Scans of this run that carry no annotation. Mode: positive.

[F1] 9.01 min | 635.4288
mz,Height
635.4323,100
471.2060,2
518.3206,2
131.1141,2
137.0643,2
349.1211,2
337.0597,2
479.4021,2
579.8118,2
598.7446,2
127.1541,2
435.6860,2
166.0981,2
290.1476,2
366.0021,2
490.0802,2
136.9385,2
281.1445,2
345.7231,2
466.2337,2
542.2421,2
161.0490,2
375.9298,2
386.1195,2
498.4826,2
499.2650,2
546.8120,2
203.1769,2

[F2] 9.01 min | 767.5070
mz,Height
767.5049,100
622.0403,15
120.0795,15
390.0479,14
568.9750,13
145.0649,13
140.0348,13
159.0954,13
452.7023,12
303.2282,12
204.1054,12
719.9245,12
496.7242,11
532.6041,11
526.2482,11
547.0726,11
673.0800,11
457.1722,11
226.1145,10
241.1045,10
345.9452,10
622.2985,10
656.8935,10
301.0902,10
535.3284,10
544.3342,10
362.8752,10
187.1468,10

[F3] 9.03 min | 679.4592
mz,Height
679.4600,100
622.0285,14
104.1087,12
284.9371,5
535.1703,4
276.1801,4
213.0964,4
370.1373,4
382.9351,4
233.8941,4
104.0248,4
128.0872,4
144.0790,4
517.1840,4
533.8175,4
576.4766,4
375.8376,4
385.9905,4
464.7739,4
543.6428,4
412.6728,3
593.2254,3
586.9310,3
207.0677,3
102.0611,3
301.1525,3
336.1141,3
599.1880,3

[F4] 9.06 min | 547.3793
mz,Height
547.3796,100
184.0725,14
486.2613,5
339.2833,4
485.2614,3
459.2185,3
487.2578,2
441.2224,2
228.0565,2
503.2708,2
233.0699,2
463.3932,2
502.2561,2
352.0276,2
163.0149,2
131.0526,2
267.8430,2
393.7633,2
172.9866,2
179.0515,2
260.8795,2
288.0496,2
97.0670,2
136.9366,2
156.9236,2
337.3813,2
374.9812,2
528.2589,2

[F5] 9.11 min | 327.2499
mz,Height
327.2491,100
226.2617,15
196.9503,12
205.0671,11
308.9804,11
298.8359,11
214.9452,10
222.8914,10
136.9279,10
206.9309,10
317.7704,10
202.8848,9
111.0472,9
240.0858,9
242.8413,9
235.9133,9
135.1187,9
186.9203,9
167.0856,9
177.0701,9
203.9123,9
233.8970,9
321.2103,9
184.0769,8
202.8650,8
256.0164,8
262.9538,8
135.0284,8

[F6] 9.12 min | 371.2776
mz,Height
371.2761,100
247.9417,5
229.9252,5
297.9829,4
277.1201,4
258.9768,4
358.7886,3
295.1847,3
352.9393,3
369.1461,3
280.0897,3
254.9348,3
215.0006,3
240.2709,3
156.9660,3
354.3465,3
279.1382,3
184.0751,3

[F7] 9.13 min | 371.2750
mz,Height
371.2760,100
285.9020,5
229.9231,5
271.9463,4
181.9687,4
317.9849,4
265.9572,4
285.9592,4
280.9833,4
308.0401,4
123.0075,4
103.0042,4
295.9051,4
297.9980,3
268.9875,3
131.0162,3
267.9733,3
333.1884,3

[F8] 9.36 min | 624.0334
mz,Height
622.0287,100
540.0061,10
477.9890,4
558.0157,4
624.0342,3
393.9683,3
475.9926,3
413.9747,2
455.9850,2
331.9544,2
351.9579,2
415.9724,2
541.0090,2
457.9820,1

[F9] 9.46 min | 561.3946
mz,Height
561.3957,100
184.0719,12
142.9346,9
465.6752,8
520.2730,8
339.7653,8
218.9995,8
362.9700,8
201.9589,7
174.8896,7
363.0952,7
341.2159,7
385.8106,7
458.1855,7
212.9976,7
228.0174,7
133.0538,7
152.0630,7
356.3912,6
513.2763,6
297.0462,6
387.4189,6
496.3521,6
557.3990,6
370.1295,6
392.8200,6
459.2226,6
475.2078,6

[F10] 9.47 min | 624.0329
mz,Height
622.0286,100
540.0042,16
477.9883,6
558.0157,5
475.9928,4
624.0305,3
393.9720,3
455.9853,3
415.9729,2
413.9775,2
331.9527,2
541.0074,2
351.9595,1
289.9431,1
125.9901,1
333.9508,1
478.9883,1
559.0168,1
352.9442,1
269.9378,1

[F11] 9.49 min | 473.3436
mz,Height
473.3433,100
322.0633,6
175.0212,6
174.0930,6
188.9119,6
406.4379,6
278.7891,6
370.1563,6
355.1487,5
383.2621,5
133.1226,5
150.0863,5
174.9027,5
206.9989,5
331.2142,5
226.9068,5
192.9571,5
242.0727,5
338.0469,5
407.6505,5
282.1198,5
284.8295,5
312.8123,5
321.8526,5
345.0314,5
365.0736,5
219.1703,5
156.9036,5

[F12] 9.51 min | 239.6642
mz,Height
218.1343,100
204.1173,92
168.0811,42
189.0996,40
156.9028,38
175.0843,36
167.0658,33
174.0781,32
106.0646,28
203.1140,27
136.0639,25
143.0706,25
147.0541,24
130.0022,23
181.0862,23
119.0339,22
129.0547,22
157.0845,22
190.1081,22
135.0535,21
173.0730,21
210.1127,21
131.0777,21
154.1092,21
180.9286,21
151.0870,20
169.0825,19
182.0878,19

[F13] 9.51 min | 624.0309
mz,Height
622.0283,100
540.0060,13
477.9887,5
558.0151,5
393.9703,4
475.9947,3
455.9852,3
624.0295,3
541.0066,2
331.9548,2
415.9726,2
413.9802,2
290.9265,1
351.9617,1
329.9537,1
373.9628,1
289.9445,1

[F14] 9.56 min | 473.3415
mz,Height
473.3416,100
351.1227,9
224.1333,8
463.7188,8
295.2002,8
359.2448,8
191.9576,8
271.0871,7
335.1806,7
405.1529,7
180.0702,7
451.2636,7
408.1087,7
431.1531,7
190.9718,7
468.7811,7
196.9167,6
207.9334,6
152.0604,6
176.9591,6
242.0294,6
314.0032,6
334.9292,6
423.1734,6
327.0685,6
329.9615,6
423.8697,6
274.2290,6

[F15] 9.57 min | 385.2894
mz,Height
385.2908,100
238.9923,20
136.9315,13
256.9885,12
212.9217,12
241.1261,12
264.1806,12
341.1166,12
235.9866,11
173.9801,11
295.1352,11
171.0341,11
137.0340,11
298.6811,11
263.8743,10
320.1909,10
299.0114,10
163.0276,10
291.0025,10
291.0670,10
178.1312,9
313.0130,9
351.0723,9
282.9985,9
294.3323,9
326.0076,9
324.3137,9
362.1476,9

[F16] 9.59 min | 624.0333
mz,Height
622.0279,100
540.0057,13
477.9887,6
558.0146,5
393.9716,4
455.9864,3
475.9901,3
624.0345,2
331.9538,2
413.9753,2
351.9572,2
415.9709,2
541.0070,2
457.9799,1

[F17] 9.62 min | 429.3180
mz,Height
429.3178,100
107.0424,9
250.9529,9
257.0491,9
222.0791,8
258.8551,8
136.9315,8
200.1106,8
155.9602,8
171.0055,8
240.1056,7
371.2176,7
404.1941,7
138.8384,7
271.8708,7
355.2237,7
362.0984,7
260.9727,7
314.0279,7
193.1562,7
276.9247,7
385.2205,7
244.9485,7
391.1571,7
154.9503,6
277.9324,6
293.9705,6
328.8815,6

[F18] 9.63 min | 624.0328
mz,Height
622.0288,100
540.0043,14
558.0150,5
477.9859,4
475.9928,3
393.9699,3
624.0312,3
455.9861,3
413.9750,2
541.0103,2
331.9535,2
415.9724,1
351.9583,1

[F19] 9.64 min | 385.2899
mz,Height
385.2917,100
324.3255,15
325.3360,13
383.1803,13
291.0059,11
151.8985,11
241.9892,10
293.0533,10
320.3049,10
184.0745,10
219.9784,10
269.0005,9
332.8673,9
243.0895,9
251.9439,9
321.0141,9
271.1199,9
192.9875,9
262.9893,9
276.9114,9
245.8714,8
260.9277,8
279.9966,8
223.8890,8
324.2206,8
201.1226,8
252.9748,8
300.9314,8

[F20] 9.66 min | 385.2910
mz,Height
385.2892,100
203.0237,14
262.9860,12
383.1790,12
325.0956,11
338.9514,11
323.2215,11
144.0240,11
328.8923,11
373.9644,11
293.9534,10
244.8645,10
361.1787,10
331.2152,10
293.2169,10
264.9131,9
290.9210,9
342.2313,9
284.2593,9
146.9816,9
265.8371,9
295.9769,9
250.9466,9
284.8799,9
286.8146,9
379.1859,9
251.1705,9
275.9584,9

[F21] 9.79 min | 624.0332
mz,Height
622.0291,100
540.0058,11
477.9878,5
558.0157,5
455.9864,4
475.9935,4
624.0311,3
393.9701,3
413.9739,2
331.9544,2
351.9595,2
541.0056,1
415.9726,1
478.9879,1
329.9578,1

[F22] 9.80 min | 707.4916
mz,Height
707.4855,100
514.0839,16
129.0983,15
601.0992,14
306.1324,13
622.0200,13
152.0653,12
566.6750,12
606.8364,12
554.0915,12
444.1766,12
466.4487,12
582.1961,12
244.1302,12
329.1921,12
614.0252,12
523.3214,11
513.4884,11
101.0803,11
201.1198,11
502.4810,11
524.5923,11
551.7189,11
704.7757,11
297.1458,11
604.1527,11
463.4790,10
645.9474,10

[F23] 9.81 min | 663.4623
mz,Height
663.4653,100
622.0254,57
337.2654,20
184.0751,18
479.0667,14
331.9566,12
633.8849,12
144.0766,12
267.1140,12
303.1070,11
443.7782,11
166.0862,11
539.0909,11
532.8707,11
603.0202,11
661.3134,11
661.3865,11
253.9317,11
335.9463,11
164.1196,11
210.1147,11
517.7001,11
230.1019,10
382.9039,10
393.4001,10
478.3569,10
581.8505,10
347.3719,10

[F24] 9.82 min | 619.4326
mz,Height
540.0053,100
558.0161,40
393.9691,29
477.9895,28
475.9939,23
413.9741,22
455.9857,17
331.9536,14
415.9704,13
619.4344,13
541.0057,10
333.9495,7
291.9384,7
353.9524,7
269.9375,6
457.9836,6
351.9590,6
395.9641,6
352.9423,6
478.9825,5
311.9498,5
336.9458,5
329.9577,5
289.9433,5
206.9712,4
290.9271,4
396.9553,4
354.9437,4

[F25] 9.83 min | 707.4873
mz,Height
707.4878,100
325.0310,9
645.3151,9
533.2290,9
184.0761,9
566.0355,8
342.0730,8
531.1446,8
600.8502,8
120.0915,8
401.1869,8
401.8409,8
660.4280,8
276.8651,8
164.0074,7
179.9634,7
350.1295,7
416.8556,7
505.3982,7
200.1303,7
333.0707,7
617.6551,7
223.0204,7
471.1671,7
525.3035,7
567.4332,7
585.3937,7
590.3688,7

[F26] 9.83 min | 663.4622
mz,Height
663.4575,100
622.0262,19
602.0372,14
184.0740,9
181.0865,8
124.0782,8
385.2635,8
334.8637,8
325.1638,8
479.7769,8
292.1360,8
419.3298,8
597.2797,7
530.2827,7
294.8755,7
490.2697,7
629.3182,7
329.9507,7
427.0306,7
366.3448,7
384.9433,7
479.9160,7
414.0201,6
142.9322,6
144.0814,6
539.6269,6
641.4937,6
244.9144,6

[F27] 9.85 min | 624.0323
mz,Height
622.0289,100
540.0059,14
558.0162,6
477.9874,5
475.9934,4
624.0296,4
393.9711,3
413.9772,3
455.9874,2
331.9529,2
541.0090,2
415.9705,2
351.9599,1
125.9910,1

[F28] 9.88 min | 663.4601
mz,Height
663.4645,100
184.0737,23
602.0283,16
622.0215,14
422.8297,11
449.8485,10
573.0363,8
125.0133,8
425.1037,8
492.2869,8
535.5293,8
362.2841,7
215.9267,7
332.0980,7
481.0463,7
185.0731,7
489.4636,7
392.9107,6
578.7628,6
599.3096,6
104.0979,6
358.2271,6
483.3231,6
541.0378,6
522.1335,6
536.7136,6
542.1680,6
319.0698,6

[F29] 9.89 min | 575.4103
mz,Height
575.4083,100
526.1751,6
421.8971,5
250.9530,5
320.9357,5
431.0210,5
249.9765,4
131.0549,4
331.0687,4
425.0301,4
474.1179,4
220.1733,4
283.9602,4
418.9345,4
435.8522,4
464.7780,4
461.8650,4
553.7728,4
70.9362,4
443.1452,4
485.0968,4
493.2045,4
195.0862,4
393.2135,4
431.0747,4
491.4867,4
210.1289,4
332.2177,4

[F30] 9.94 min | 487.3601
mz,Height
487.3583,100
150.9449,7
419.1781,6
365.1401,5
454.2663,5
290.8940,4
328.8492,4
368.1528,4
370.9150,4
312.9251,4
338.9589,4
342.9350,4
429.3659,4
454.1900,4
166.9388,4
166.9800,4
324.8984,4
244.0087,4
187.0020,3
149.0957,3
323.9628,3
115.9641,3
277.9326,3
275.0931,3
317.0117,3
399.0529,3
428.7928,3
342.7913,3

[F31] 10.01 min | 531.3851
mz,Height
531.3835,100
137.0618,4
466.2639,4
134.0889,4
423.0426,3
161.0592,3
295.7682,3
373.9184,3
529.3279,3
420.0883,3
422.1794,3
166.0144,3
318.0756,3
292.9853,3
149.9864,3
348.1327,3
397.4725,3
441.1576,3
462.1646,3
97.9928,3
241.9800,3
463.2049,3
194.8917,3
441.5046,3
504.3788,3
145.0290,3
282.9283,3
308.9455,3

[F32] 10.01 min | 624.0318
mz,Height
622.0291,100
540.0057,13
477.9893,5
558.0178,5
624.0309,4
475.9932,3
455.9858,3
393.9713,2
331.9522,2
541.0074,2
413.9752,2
351.9624,1
415.9741,1
478.9887,1

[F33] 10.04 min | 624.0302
mz,Height
622.0284,100
540.0045,12
477.9887,6
558.0176,4
393.9708,3
475.9930,3
624.0329,3
331.9529,3
455.9836,3
541.0083,3
415.9691,2
413.9765,2
351.9574,2
353.9540,1
457.9828,1
478.9864,1

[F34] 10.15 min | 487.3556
mz,Height
487.3586,100
367.1938,13
365.1478,9
145.0169,8
257.9689,8
319.1836,8
323.8551,8
321.8240,8
184.9176,7
427.1540,7
217.0042,7
172.9213,7
395.0125,7
364.9975,6
485.3246,6
154.9280,6
347.2085,6
156.9560,6
228.9379,6
327.0757,6
458.2152,6
327.0038,6
346.2006,6
188.8736,6
217.0951,6
310.9109,6
351.8670,6
363.1671,6

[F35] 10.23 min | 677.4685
mz,Height
184.0733,100
677.4755,48
622.0300,12
185.0810,10
188.1003,9
563.6185,9
586.5936,9
284.8933,8
496.0771,8
587.3599,8
398.9815,8
241.0612,8
366.0934,8
393.2263,8
492.2193,8
438.2112,7
524.4007,7
533.9645,7
459.1956,7
502.2800,7
578.2601,7
587.6108,7
191.9273,7
337.2168,7
144.0095,7
521.3834,7
204.0800,7
336.1761,7

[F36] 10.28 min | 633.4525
mz,Height
633.4473,100
535.4879,9
424.9358,9
432.0257,9
184.0690,9
321.2353,9
499.2206,9
524.6880,9
273.9718,8
322.9247,8
325.2105,8
352.9730,8
424.4478,8
144.0742,8
393.7633,8
470.4589,8
284.1414,8
277.1003,7
315.0622,7
428.8298,7
542.0151,7
559.7839,7
233.0638,7
331.1666,7
344.8947,7
441.7889,7
209.1118,7
343.2115,7

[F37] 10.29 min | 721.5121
mz,Height
721.5042,100
622.0178,14
221.1243,14
719.6683,13
168.9583,13
261.1625,13
237.0794,12
469.8720,12
443.1872,11
607.2236,11
530.1453,11
560.0429,11
158.9646,11
501.3172,11
204.9595,11
281.1768,11
606.1011,11
712.8878,11
200.0037,11
213.0470,11
421.4149,11
569.2979,11
628.5201,10
133.0859,10
414.8305,10
416.0880,10
443.0783,10
565.0701,10

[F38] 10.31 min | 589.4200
mz,Height
589.4273,100
293.0023,11
313.9716,8
443.4052,8
499.7055,8
528.7670,8
161.1047,8
210.9375,7
267.1628,7
271.9661,7
304.9601,7
245.9028,7
307.9284,7
159.0926,7
512.0283,7
534.9678,7
361.1827,7
548.1254,7
185.0936,6
501.2237,6
461.1213,6
337.9813,6
110.0679,6
331.1449,6
433.8271,6
230.9057,6
393.3055,6
573.9135,6

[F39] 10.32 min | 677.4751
mz,Height
677.4796,100
184.0731,29
286.1613,9
593.1528,9
622.0222,8
529.5315,6
576.0323,6
475.8791,6
539.8090,6
497.0087,5
648.3473,5
432.9677,5
337.1987,5
485.0479,5
505.2374,5
326.2234,5
405.0070,5
575.5978,5
666.2307,5
420.8147,5
587.9054,5
449.1989,5
547.2823,5
576.1852,5
185.0774,5
386.9100,5
518.0399,5
589.3781,5

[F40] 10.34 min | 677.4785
mz,Height
677.4779,100
184.0750,21
458.3689,5
548.7592,5
185.0777,5
510.0937,5
259.8969,5
361.2016,5
448.0607,5
601.3335,5
369.3681,4
463.6891,4
435.9396,4
271.9169,4
335.0715,4
648.5044,4
317.8698,4
369.3949,4
298.9255,4
401.2589,4
439.0367,4
334.1429,4
479.4066,4
390.3233,4
457.1341,4
478.1568,4
523.7039,4
314.8751,4

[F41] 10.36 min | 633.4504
mz,Height
633.4514,100
419.9065,4
445.1250,4
569.3170,4
533.2035,4
387.1018,4
459.1574,4
428.1295,3
557.2018,3
195.1059,3
417.7911,3
494.1288,3
512.7130,3
207.9277,3
452.0717,3
493.4301,3
517.1388,3
358.1420,3
482.8990,3
499.2829,3
536.2804,3
354.0470,3
437.9905,3
211.0011,3
450.5496,3
577.2271,3
453.7913,3
539.7888,3

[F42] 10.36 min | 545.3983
mz,Height
545.3998,100
514.6707,8
265.9670,6
523.4534,6
454.7330,6
543.0953,6
443.2459,6
372.0120,6
176.9850,5
251.8839,5
131.0526,5
164.9902,5
210.1232,5
167.0134,5
193.0153,5
137.0480,5
394.9925,5
230.9056,5
409.1227,5
433.2966,5
161.0289,5
205.0165,5
261.0789,5
317.1774,5
277.0970,5
332.1343,5
353.1638,5
409.7912,5

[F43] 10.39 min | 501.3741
mz,Height
501.3740,100
379.1581,8
357.0605,7
167.9200,5
279.8836,5
367.0272,5
393.0096,5
115.9641,5
294.9372,5
333.2888,5
199.1125,4
182.9904,4
274.9842,4
313.2034,4
340.8045,4
344.7729,4
350.0776,4
388.8778,4
196.0772,4
255.1320,4
196.8610,4
226.0414,4
326.2091,4
462.0792,4
195.0001,4
355.3215,4
498.8029,4
126.0234,4

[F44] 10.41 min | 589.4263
mz,Height
589.4277,100
341.1779,3
336.1254,2
562.8964,2
394.1903,2
133.0901,2
555.3622,2
178.8919,2
478.7753,2
184.0744,2
183.0874,2
402.0169,2
307.0073,2
422.0652,2
559.0124,2
145.0459,2
469.3636,2
516.8948,2
178.1155,2
550.1824,2
129.1007,2
305.1550,2
355.0703,2
436.6965,2
446.3817,2
477.5263,2
177.1182,2
435.0801,2

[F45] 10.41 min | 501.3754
mz,Height
501.3759,100
186.9123,6
341.1772,6
301.1043,5
134.9037,5
498.7809,5
414.0529,4
415.1711,4
123.1180,4
223.1306,4
224.9925,4
360.9182,4
466.2385,4
217.9349,4
199.1491,4
239.9227,4
335.1773,4
294.1073,4
320.1129,4
433.1970,4
489.1428,4
481.2694,4
228.1319,4
346.0640,4
204.8913,4
267.0362,4
341.2310,4
347.2498,4

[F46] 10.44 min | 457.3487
mz,Height
457.3458,100
313.2193,7
107.0866,6
344.2928,6
133.0860,5
227.8704,5
337.2025,5
281.0469,5
403.0470,5
425.1084,5
241.1603,5
295.1980,5
359.1696,5
314.1234,5
286.9328,5
156.9661,5
414.1338,5
216.0468,4
319.1991,4
341.1610,4
351.2777,4
351.8710,4
285.9527,4
339.0029,4
309.7857,4
358.0274,4
452.8254,4
97.9888,4

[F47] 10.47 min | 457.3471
mz,Height
457.3471,100
313.2013,23
136.9206,11
337.2054,9
331.2113,8
112.9893,7
231.0659,7
335.1953,7
142.0959,6
295.1892,6
193.9925,6
323.1286,6
415.2300,6
169.0230,6
420.7656,6
131.9724,6
350.1371,6
61.0841,5
255.1033,5
343.3073,5
152.0604,5
177.1260,5
306.0245,5
333.1833,5
339.1934,5
357.4291,5
368.9169,5
147.0782,5

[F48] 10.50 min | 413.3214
mz,Height
413.3222,100
313.2028,12
295.1895,11
341.0250,11
331.2158,11
339.2279,10
402.7553,10
162.9525,9
95.0986,9
201.9534,8
296.1997,8
299.0150,8
125.0957,8
238.0550,8
249.0838,8
221.8866,8
131.0094,8
178.8998,8
258.9673,8
212.8552,8
264.9684,8
310.8515,8
365.1575,7
371.1796,7
304.7482,7
174.9923,7
252.8895,7
386.8435,7

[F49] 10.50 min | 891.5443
mz,Height
891.5352,100
129.1029,10
732.4800,9
580.4353,7
358.1821,7
332.2033,7
622.0085,7
185.0871,7
730.6821,7
770.8738,6
307.2130,6
309.9328,6
783.5963,6
513.2585,6
536.6494,6
284.0074,6
375.9609,6
571.9509,6
105.1076,6
718.4252,6
605.7487,6
656.4808,6
666.1383,6
124.0760,6
364.7697,6
627.5388,6
758.8914,6
839.6743,6

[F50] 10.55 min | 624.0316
mz,Height
622.0287,100
540.0046,11
477.9886,6
558.0142,5
624.0328,4
393.9698,3
455.9855,3
475.9900,3
415.9733,2
413.9760,2
541.0078,2
351.9583,1
331.9556,1
457.9818,1

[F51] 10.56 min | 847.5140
mz,Height
847.5145,100
526.0750,6
585.8227,6
656.8429,6
216.0936,5
561.1364,5
462.3316,5
507.2570,5
673.3386,5
577.2703,5
140.0465,5
140.0724,5
159.1127,5
214.1204,5
353.2614,5
725.0015,5
228.1288,5
768.9686,5
244.0852,4
361.1828,4
710.9924,4
719.0547,4
185.1370,4
323.1538,4
464.3108,4
589.8470,4
186.0724,4
359.1659,4

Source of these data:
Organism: Homo sapiens
Acquired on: maXis
Method: aqueous extract, maXis
Material: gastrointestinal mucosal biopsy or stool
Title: Human dataset
